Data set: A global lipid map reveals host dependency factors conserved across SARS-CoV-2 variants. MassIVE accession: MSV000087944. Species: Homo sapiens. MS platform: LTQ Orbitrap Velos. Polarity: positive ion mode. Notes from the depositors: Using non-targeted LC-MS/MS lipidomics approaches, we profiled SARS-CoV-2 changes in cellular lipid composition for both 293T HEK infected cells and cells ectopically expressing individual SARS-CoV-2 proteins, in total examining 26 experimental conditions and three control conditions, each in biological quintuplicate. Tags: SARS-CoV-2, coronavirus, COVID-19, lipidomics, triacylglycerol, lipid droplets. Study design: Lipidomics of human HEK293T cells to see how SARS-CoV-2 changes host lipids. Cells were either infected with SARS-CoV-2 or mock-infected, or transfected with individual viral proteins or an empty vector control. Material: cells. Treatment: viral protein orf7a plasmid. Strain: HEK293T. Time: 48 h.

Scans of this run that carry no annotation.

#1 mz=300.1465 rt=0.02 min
peak_mz I
282.297 1000
283.162 923
268.315 847
225.204 208
265.087 139
243.222 137
141.124 105
272.074 93
269.162 69
238.226 50
271.128 37

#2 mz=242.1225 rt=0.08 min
peak_mz I
225.270 1000
224.101 544
207.230 181
110.086 129
166.085 75
141.153 37
72.083 32

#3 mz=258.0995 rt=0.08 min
peak_mz I
258.097 1000
200.168 28
106.938 19
253.834 19
106.933 18
151.002 18
191.796 18
235.007 18
152.853 18
171.038 17

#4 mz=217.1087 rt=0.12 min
peak_mz I
217.108 1000
155.071 333
173.082 257
111.045 67
199.098 58

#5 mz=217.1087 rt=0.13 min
peak_mz I
199.112 1000
155.071 623
173.103 604
111.090 146
158.106 114
129.063 41
176.937 38
89.004 38
157.100 32

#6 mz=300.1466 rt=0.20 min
peak_mz I
283.289 1000
225.205 162
242.216 120
101.074 98
190.010 94
268.279 68
254.203 64
198.235 59
243.244 56
232.261 51
259.032 37
255.209 33

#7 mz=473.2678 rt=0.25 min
peak_mz I
413.134 1000
357.201 741
456.118 697
415.226 689
173.109 604
391.123 527
386.320 411
435.846 346
429.272 304
332.936 278
193.189 270
434.200 250
277.155 209
416.170 188
261.290 157
181.098 104
235.062 77
391.867 50
345.229 44
128.944 44

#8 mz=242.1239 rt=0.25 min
peak_mz I
224.271 1000
225.255 985
214.227 389
207.216 196
184.181 133
86.118 132
157.020 98
182.181 95
208.085 76
155.173 44

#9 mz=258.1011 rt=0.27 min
peak_mz I
258.097 1000
186.060 18
192.036 15
96.046 15

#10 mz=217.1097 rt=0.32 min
peak_mz I
173.099 1000
199.161 857
155.112 771
129.132 255
176.140 85

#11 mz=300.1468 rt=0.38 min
peak_mz I
283.305 1000
282.273 838
255.203 313
204.111 146
212.267 138
134.080 100
95.008 87
202.126 82
243.174 73
273.298 54
173.104 47
284.018 35
241.064 31

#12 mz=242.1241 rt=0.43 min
peak_mz I
223.958 1000
225.041 952
207.149 210
93.025 161
214.125 148
151.122 132
196.086 96
129.114 43
